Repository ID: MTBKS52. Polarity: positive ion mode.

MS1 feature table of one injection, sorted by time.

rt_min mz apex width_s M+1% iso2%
15.93 718.662 2.9e1 7 - -
15.93 492.430 2.1e1 5 - -
15.94 576.509 7.6e1 15 - -
15.94 644.555 5.2e1 3 - -
15.94 563.496 3.7e1 3 - -
15.94 813.447 3.6e1 5 - -
15.94 757.523 2.7e1 4 - -
15.94 612.593 2.6e1 3 - -
15.94 215.119 1.6e1 3 - -
15.95 568.534 7.8e1 39 - -
15.95 637.594 3.6e1 5 - -
15.95 103.962 2.8e1 9 - -
15.95 518.436 2.6e1 4 - -
15.95 427.289 2.3e1 6 - -
15.95 561.470 2.2e1 3 - -
15.95 627.506 2.0e1 4 - -
15.95 527.508 1.8e1 5 - -
15.95 524.347 1.6e1 4 - -
15.95 136.025 1.6e1 11 - -
15.96 498.471 3.7e1 13 - -
15.96 572.468 3.1e1 4 - -
15.96 587.486 2.6e1 8 - -
15.96 693.654 2.4e1 7 - -
15.96 229.132 2.2e1 3 - -
15.96 470.441 1.7e1 4 - -
15.97 593.530 6.0e1 3 - -
15.97 526.496 5.6e1 5 - -
15.97 617.530 4.7e1 8 - -
15.97 574.492 4.7e1 6 - -
15.97 111.526 4.5e1 4 - -
15.97 614.529 3.9e1 5 - -
15.97 496.452 3.5e1 4 - -
15.97 182.189 1.8e1 6 - -
15.97 608.567 7.3e1 10 - -
15.97 702.640 3.6e1 8 - -
15.97 670.572 3.5e1 10 - -
15.97 603.506 3.4e1 4 - -
15.97 158.961 1.6e1 7 - -
15.98 564.506 8.2e1 21 50 -
15.98 618.550 7.2e1 11 - -
15.98 397.272 5.4e1 6 - -
15.98 617.379 4.5e1 5 - -
15.98 539.494 3.6e1 12 - -
15.98 186.979 3.4e1 5 - -
15.98 612.583 3.1e1 3 - -
15.98 615.515 2.8e1 10 - -
15.98 710.604 2.0e1 4 - -
15.98 616.362 1.9e1 3 - -
15.98 504.414 1.7e1 3 - -
15.98 747.660 1.5e1 3 - -
15.99 605.537 5.2e1 10 - -
15.99 704.642 3.7e1 8 - -
15.99 647.575 3.7e1 19 - -
15.99 547.459 3.2e1 3 - -
15.99 702.633 3.2e1 5 - -
15.99 633.367 3.1e1 3 - -
15.99 659.572 2.8e1 3 - -
15.99 529.331 2.6e1 3 - -
15.99 226.943 1.9e1 5 - -
15.99 697.594 1.5e1 3 - -
16.00 576.500 7.9e1 13 - -
16.00 664.622 6.1e1 5 - -
16.00 601.377 3.5e1 4 - -
16.00 615.353 2.2e1 3 - -
16.00 129.987 1.6e1 2 - -
16.00 703.652 1.6e1 6 - -
16.00 567.310 1.6e1 3 - -
16.01 622.580 7.7e1 16 - -
16.01 638.614 6.4e1 5 - -
16.01 660.589 5.9e1 19 - -
16.01 383.246 2.7e1 6 - -
16.01 273.158 2.7e1 6 - -
16.02 550.496 6.7e1 5 - -
16.02 595.555 5.1e1 7 - -
16.02 140.995 3.0e1 3 - -
16.02 170.097 1.7e1 5 - -
16.02 610.578 5.9e1 10 - -
16.02 519.426 2.1e1 8 - -
16.03 574.501 4.2e1 4 - -
16.03 642.535 3.6e1 6 - -
16.03 791.471 2.5e1 3 - -
16.03 691.644 2.1e1 4 - -
16.03 265.959 2.0e1 6 - -
16.03 927.145 2.0e1 4 - -
16.03 805.481 1.7e1 6 - -
16.03 715.138 1.5e1 6 - -
16.04 672.579 4.1e1 4 - -
16.04 757.497 3.3e1 9 - -
16.04 783.485 2.2e1 5 - -
16.04 468.423 1.6e1 6 - -
16.05 678.619 4.6e1 6 - -
16.05 143.960 4.5e1 12 - -
16.05 649.576 4.3e1 4 - -
16.05 700.615 3.7e1 7 - -
16.05 533.457 2.1e1 5 - -
16.06 616.536 5.3e1 6 - -
16.06 526.486 4.5e1 6 - -
16.06 586.487 4.0e1 12 - -
16.06 656.562 3.8e1 6 - -
16.06 542.515 3.0e1 5 - -
16.06 537.475 3.0e1 7 - -
16.06 182.185 2.3e1 4 - -
16.06 482.438 2.1e1 5 - -
16.06 186.143 1.5e1 4 - -
16.07 582.551 7.8e1 34 - -
16.07 644.554 5.5e1 4 - -
16.07 577.509 4.8e1 6 - -
16.07 579.512 4.6e1 4 - -
16.07 522.458 4.6e1 10 - -
16.07 510.470 4.1e1 4 - -
16.07 647.580 3.6e1 4 - -
16.07 589.504 3.4e1 5 - -
16.07 804.480 2.7e1 5 - -
16.08 576.511 6.9e1 5 - -
16.08 621.556 4.7e1 4 - -
16.08 635.580 4.5e1 9 - -
16.08 556.537 3.9e1 4 - -
16.08 687.605 3.1e1 6 - -
16.08 584.577 2.7e1 4 - -
16.08 714.625 2.1e1 7 - -
16.08 129.991 1.4e1 3 - -
16.08 624.586 5.8e1 10 - -
16.08 184.985 5.7e1 8 - -
16.08 674.603 5.5e1 8 - -
16.08 656.549 4.5e1 4 - -
16.08 688.607 3.8e1 7 - -
16.08 111.527 3.5e1 5 - -
16.08 572.468 3.5e1 5 - -
16.08 677.610 3.0e1 6 - -
16.08 243.880 2.7e1 5 - -
16.08 698.606 2.7e1 6 - -
16.08 484.446 2.1e1 5 - -
16.09 628.522 4.9e1 5 - -
16.09 560.475 4.3e1 10 - -
16.09 553.503 4.0e1 3 - -
16.09 601.496 3.0e1 5 - -
16.09 782.490 2.8e1 4 - -
16.09 778.459 2.0e1 5 - -
16.10 554.519 7.6e1 6 - -
16.10 538.491 6.5e1 7 - -
16.10 632.567 6.4e1 4 - -
16.10 602.511 6.4e1 5 - -
16.10 690.634 4.5e1 9 - -
16.10 427.280 3.2e1 4 - -
16.10 670.562 3.2e1 5 - -
16.10 113.019 2.7e1 8 - -
16.10 496.453 2.6e1 3 - -
16.10 457.271 2.1e1 7 - -
16.10 653.633 1.9e1 3 - -
16.11 562.495 6.0e1 16 - -
16.11 658.580 5.8e1 9 - -
16.11 644.546 5.1e1 3 - -
16.11 678.635 4.5e1 9 - -
16.11 565.515 4.5e1 4 - -
16.11 704.641 3.9e1 11 - -
16.11 623.578 3.9e1 6 - -
16.11 708.645 2.7e1 3 - -
16.12 659.573 3.2e1 5 - -
16.12 689.618 2.9e1 7 - -
16.12 506.432 2.8e1 4 - -
16.12 559.458 2.7e1 3 - -
16.12 718.671 2.5e1 5 - -
16.13 662.601 6.4e1 13 - -
16.13 676.614 5.3e1 32 - -
16.13 584.563 3.9e1 8 - -
16.13 647.565 3.6e1 7 - -
16.13 226.944 2.6e1 9 - -
16.13 223.983 2.5e1 10 - -
16.13 301.126 1.8e1 4 - -
16.13 632.555 7.6e1 20 - -
16.13 648.590 6.8e1 3 65 -
16.13 581.530 5.6e1 10 - -
16.13 591.516 5.3e1 18 - -
16.13 617.363 2.5e1 6 - -
16.13 627.509 2.3e1 6 - -
16.14 636.592 7.9e1 15 - -
16.14 618.541 7.6e1 10 - -
16.14 664.617 5.4e1 4 - -
16.14 548.481 5.3e1 7 - -
16.14 577.498 4.9e1 4 - -
16.14 605.544 4.8e1 4 - -
16.14 534.463 4.4e1 22 - -
16.14 143.962 3.6e1 16 - -
16.14 712.594 2.5e1 5 - -
16.14 598.581 2.3e1 5 - -
16.14 728.637 2.1e1 4 - -
16.14 170.094 1.4e1 8 - -
16.15 622.577 7.5e1 5 - -
16.15 646.578 6.4e1 5 - -
16.15 638.602 6.2e1 11 - -
16.15 593.537 5.6e1 18 - -
16.15 674.593 4.5e1 4 - -
16.15 140.997 3.2e1 12 - -
16.15 668.558 3.1e1 3 - -
16.15 599.372 2.3e1 6 - -
16.15 740.655 2.2e1 7 - -
16.15 499.464 1.4e1 7 - -
16.16 614.521 4.3e1 4 - -
16.16 686.593 3.9e1 7 - -
16.16 563.496 3.6e1 5 - -
16.16 102.133 2.0e1 3 - -
16.16 454.404 1.4e1 4 - -
16.17 646.574 7.3e1 42 - -
16.17 540.510 6.4e1 12 - -
16.17 553.509 3.8e1 4 - -
16.17 782.513 3.4e1 6 - -
16.17 694.611 3.1e1 4 - -
16.17 525.478 3.0e1 8 - -
16.17 734.664 1.9e1 4 - -
16.17 129.988 1.9e1 8 - -
16.18 576.503 7.0e1 13 - -
16.18 250.169 4.5e1 4 - -
16.18 619.537 4.5e1 3 - -
16.18 642.531 4.4e1 6 - -
16.18 184.986 4.3e1 5 - -
16.18 690.623 3.9e1 6 - -
16.18 575.488 3.4e1 5 - -
16.18 679.633 2.7e1 5 - -
16.18 141.984 2.6e1 7 - -
16.18 684.578 2.5e1 7 - -
16.18 182.186 2.0e1 4 - -
16.18 145.959 1.8e1 6 - -
16.19 338.322 8.1e1 5 - -
16.19 590.520 7.7e1 43 - -
16.19 554.528 6.9e1 10 - -
16.19 550.489 6.9e1 12 - -
16.19 616.529 5.8e1 17 - -
16.19 652.616 5.3e1 5 - -
16.19 663.591 3.2e1 4 - -
16.19 574.486 4.6e1 8 - -
16.19 706.634 3.6e1 3 - -
16.19 659.560 3.1e1 3 - -
16.19 397.262 2.1e1 3 - -
16.20 524.478 5.7e1 7 - -
16.20 605.529 5.4e1 6 - -
16.20 645.560 4.3e1 11 - -
16.20 589.498 3.8e1 4 - -
16.20 514.489 2.5e1 6 - -
16.20 301.135 1.4e1 3 - -
16.21 648.586 7.2e1 4 - -
16.21 596.557 6.5e1 5 - -
16.21 650.609 6.0e1 9 - -
16.21 660.599 5.8e1 7 - -
16.21 685.595 2.2e1 6 - -
16.21 158.961 2.0e1 3 - -
16.21 102.129 1.8e1 4 - -
16.21 821.460 1.4e1 6 - -
16.22 691.639 2.6e1 4 - -
16.22 778.450 1.7e1 6 - -
16.22 724.624 1.4e1 8 - -
16.23 618.541 7.9e1 10 - -
16.23 548.477 6.5e1 13 - -
16.23 658.576 4.8e1 7 - -
16.23 586.485 3.1e1 4 - -
16.23 498.473 3.1e1 4 - -
16.23 537.478 3.0e1 5 - -
16.24 538.492 6.3e1 3 - -
16.24 602.519 5.5e1 4 - -
16.24 526.497 4.8e1 9 - -
16.24 680.641 4.6e1 6 - -
16.24 144.983 7.7e1 21 - -
16.24 578.527 7.3e1 4 - -
16.24 588.503 5.4e1 11 - -
16.24 600.496 4.5e1 6 - -
16.24 688.611 4.3e1 3 - -
16.24 184.981 3.7e1 11 - -
16.24 226.945 3.5e1 4 - -
16.24 511.462 2.5e1 11 - -
16.25 702.607 4.1e1 4 - -
16.25 718.663 2.5e1 4 - -
16.25 528.513 2.4e1 5 - -
16.25 697.592 1.9e1 6 - -
16.25 627.605 1.7e1 5 - -
16.26 635.566 4.5e1 11 - -
16.26 649.583 3.8e1 11 - -
16.26 520.443 3.3e1 8 - -
16.26 158.965 2.5e1 8 - -
16.26 621.397 2.4e1 4 - -
16.26 471.301 2.2e1 4 - -
16.26 514.495 1.7e1 5 - -
16.26 529.323 1.4e1 3 - -
16.27 607.550 5.4e1 6 - -
16.27 644.565 5.1e1 8 - -
16.27 524.478 4.6e1 8 - -
16.27 611.588 3.5e1 6 - -
16.27 623.559 3.3e1 6 - -
16.27 273.161 3.1e1 7 - -
16.27 570.424 1.7e1 4 - -
16.27 217.100 1.6e1 4 - -
16.27 223.981 1.4e1 6 - -
16.28 664.611 7.2e1 11 - -
16.28 562.486 6.6e1 13 57 -
16.28 563.496 3.7e1 6 - -
16.28 143.958 3.1e1 5 - -
16.28 575.492 2.9e1 4 - -
16.28 508.442 2.8e1 4 - -
16.28 585.468 2.5e1 6 - -
16.28 639.616 2.3e1 3 - -
16.28 699.591 2.2e1 4 - -
16.28 571.440 1.8e1 6 - -
16.28 584.457 1.8e1 4 - -
16.29 636.583 7.6e1 26 51 -
16.29 662.594 6.5e1 5 - -
16.29 536.475 5.8e1 7 - -
16.29 555.516 2.5e1 3 - -
16.30 564.504 7.6e1 31 - -
16.30 609.550 5.6e1 3 - -
16.30 623.580 4.3e1 5 - -
16.30 337.308 3.6e1 4 - -
16.30 561.479 2.6e1 8 - -
16.30 494.427 2.2e1 6 - -
16.30 748.670 2.1e1 3 - -
16.30 504.415 1.9e1 7 - -
16.30 660.583 5.8e1 5 - -
16.30 536.485 5.2e1 4 - -
16.30 666.627 4.3e1 12 - -
16.30 581.546 4.3e1 6 - -
16.30 510.461 3.9e1 7 - -
16.30 556.536 3.3e1 12 - -
16.30 631.543 3.3e1 4 - -
16.30 265.952 2.8e1 3 - -
16.30 182.184 2.0e1 3 - -
16.30 747.614 1.7e1 4 - -
16.30 111.526 1.6e1 12 - -
16.30 406.299 1.4e1 4 - -
16.31 560.475 3.9e1 6 - -
16.31 601.498 3.0e1 10 - -
16.31 186.980 1.7e1 7 - -
16.32 662.603 6.7e1 19 - -
16.32 607.539 5.6e1 9 - -
16.32 633.549 4.8e1 4 - -
16.32 607.254 3.8e1 3 - -
16.32 534.469 3.6e1 3 - -
16.32 698.592 3.1e1 8 - -
16.32 654.556 3.1e1 4 - -
16.33 582.551 7.4e1 8 - -
16.33 610.574 6.9e1 7 - -
16.33 658.563 5.3e1 7 - -
16.33 567.523 4.2e1 4 - -
16.33 655.559 3.1e1 9 - -
16.33 397.275 2.4e1 6 - -
16.33 507.434 1.6e1 5 - -
16.33 182.959 1.5e1 10 - -
16.34 630.543 5.8e1 23 - -
16.34 619.535 5.1e1 5 - -
16.34 522.464 4.2e1 24 - -
16.34 629.522 3.6e1 4 - -
16.34 673.587 3.2e1 6 - -
16.34 551.502 3.1e1 4 - -
16.34 537.470 3.1e1 5 - -
16.34 182.191 1.7e1 4 - -
16.35 441.279 4.1e1 6 - -
16.35 704.633 4.1e1 8 - -
16.35 710.624 2.6e1 4 - -
16.35 690.633 4.2e1 9 - -
16.35 631.533 3.9e1 4 - -
16.35 100.515 3.1e1 6 - -
16.35 696.610 2.7e1 5 - -
16.36 534.457 4.8e1 6 - -
16.36 413.248 3.4e1 9 - -
16.36 508.450 3.2e1 6 - -
16.36 496.447 2.5e1 5 - -
16.36 780.644 1.4e1 5 - -
16.37 608.555 7.8e1 4 - -
16.37 638.599 7.3e1 3 - -
16.37 722.637 2.6e1 7 - -
16.37 611.440 2.0e1 3 - -
16.37 785.608 1.7e1 3 - -
16.38 540.511 6.1e1 22 - -
16.38 588.494 5.1e1 15 - -
16.38 512.474 4.2e1 6 - -
16.38 535.457 3.0e1 9 - -
16.38 139.987 3.0e1 4 - -
16.38 685.570 2.2e1 6 - -
16.38 746.658 2.1e1 5 - -
16.39 550.490 7.0e1 41 - -
16.39 646.570 5.8e1 5 - -
16.39 593.526 4.9e1 15 - -
16.39 692.634 4.7e1 9 - -
16.39 273.156 3.8e1 3 - -
16.39 553.508 3.3e1 5 - -
16.39 670.566 3.0e1 7 - -
16.39 613.491 2.5e1 4 - -
16.40 659.577 3.8e1 3 - -
16.40 657.553 2.9e1 15 - -
16.40 229.137 2.7e1 6 - -
16.40 700.611 2.6e1 4 - -
16.40 527.495 1.8e1 9 - -
16.41 579.509 5.5e1 3 - -
16.41 536.467 5.0e1 10 - -
16.41 413.241 4.3e1 4 - -
16.41 581.542 4.3e1 4 - -
16.41 575.484 3.7e1 7 - -
16.41 639.612 2.3e1 3 - -
16.41 514.496 2.2e1 7 - -
16.41 509.442 2.0e1 4 - -
16.41 667.548 1.9e1 4 - -
16.41 140.997 1.7e1 6 - -
16.41 136.025 1.6e1 11 - -
16.41 674.590 5.1e1 11 - -
